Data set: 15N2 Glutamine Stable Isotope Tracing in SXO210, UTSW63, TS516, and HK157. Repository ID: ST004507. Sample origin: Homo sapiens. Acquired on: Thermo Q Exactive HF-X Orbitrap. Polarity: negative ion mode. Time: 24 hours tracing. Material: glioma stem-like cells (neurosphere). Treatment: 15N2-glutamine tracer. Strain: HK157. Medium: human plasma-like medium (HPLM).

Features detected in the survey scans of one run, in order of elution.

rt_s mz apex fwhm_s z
527 179.101 2.5e5 3 -
527 179.013 2.4e5 13 -
527 517.086 1.0e5 7 -
527 171.006 7.9e4 7 -
527 478.042 7.1e4 8 -
527 223.020 6.8e4 12 -
527 85.004 5.9e4 26 -
527 225.061 5.7e4 9 -
527 179.043 5.5e4 6 -
527 237.015 4.2e4 5 -
527 515.998 3.7e4 6 -
527 101.042 3.7e4 40 -
527 145.999 3.7e4 9 -
528 173.999 7.2e5 12 -
528 179.051 1.8e5 8 -
528 224.856 1.5e5 14 -
528 71.014 1.1e5 12 -
528 239.008 1.0e5 7 -
528 174.027 9.8e4 10 -
528 316.039 8.8e4 19 -
528 337.023 8.5e4 9 -
528 159.030 8.3e4 6 -
528 395.026 8.3e4 8 -
528 384.833 8.1e4 24 -
528 411.000 7.2e4 8 -
528 88.042 6.7e4 5 -
528 277.033 6.6e4 7 -
528 437.037 6.2e4 6 -
528 265.083 5.6e4 7 -
528 328.984 4.9e4 21 -
528 95.025 4.8e4 36 -
528 78.761 4.3e4 16 -
529 174.035 4.3e5 10 -
529 174.994 2.3e5 5 -
529 270.101 1.6e5 400 -
529 271.051 1.4e5 15 -
529 134.047 9.3e4 27 -
529 384.829 7.6e4 20 -
529 631.090 6.6e4 6 -
529 256.044 6.0e4 7 -
529 374.997 4.6e4 8 -
530 131.048 7.3e5 8 1
530 114.019 6.1e5 8 -
530 196.022 3.6e5 7 -
530 115.003 3.5e5 10 -
530 89.037 3.2e5 8 -
530 278.026 2.0e5 6 -
530 293.999 1.9e5 7 -
530 371.071 1.5e5 6 -
530 211.996 1.2e5 8 -
530 372.067 9.7e4 5 -
530 197.019 9.5e4 6 -
530 266.088 7.8e4 16 -
530 294.997 4.9e4 6 -
530 349.023 3.6e4 34 -
531 156.030 3.3e5 10 -
531 112.040 2.6e5 10 -
531 115.016 1.3e5 8 -
531 315.981 1.2e5 7 -
531 171.139 7.1e4 41 -
531 126.031 6.7e4 12 -
531 331.955 6.1e4 6 -
531 113.037 5.6e4 9 -
531 512.071 5.3e4 5 -
531 279.023 4.8e4 7 -
531 241.217 4.4e4 36 -
531 586.015 4.4e4 8 -
531 154.966 3.7e4 48 -
532 243.098 1.5e5 9 -
532 224.858 1.3e5 15 -
532 412.074 1.0e5 8 -
532 526.077 8.7e4 7 -
532 459.020 6.8e4 6 -
532 335.995 4.6e4 8 -
532 481.002 4.4e4 6 -
533 261.109 4.5e5 8 1
533 192.018 3.8e5 8 -
533 421.064 3.0e5 7 -
533 311.977 2.3e5 6 -
533 329.987 2.0e5 9 -
533 323.008 1.7e5 8 -
533 323.028 1.5e5 9 -
533 314.013 1.5e5 10 -
533 325.034 1.1e5 9 -
533 327.950 1.1e5 6 -
533 198.918 1.0e5 6 -
533 198.958 8.9e4 6 -
533 367.943 8.8e4 8 -
533 112.051 8.3e4 13 -
533 262.106 7.6e4 8 -
533 338.982 7.1e4 8 -
533 502.984 6.9e4 8 -
533 345.961 5.6e4 7 -
533 465.028 5.6e4 5 -
533 487.010 5.6e4 5 -
533 343.972 5.2e4 6 -
533 87.047 4.1e4 6 -
533 428.048 4.0e4 7 -
533 449.947 3.8e4 7 -
535 247.984 3.6e5 8 -
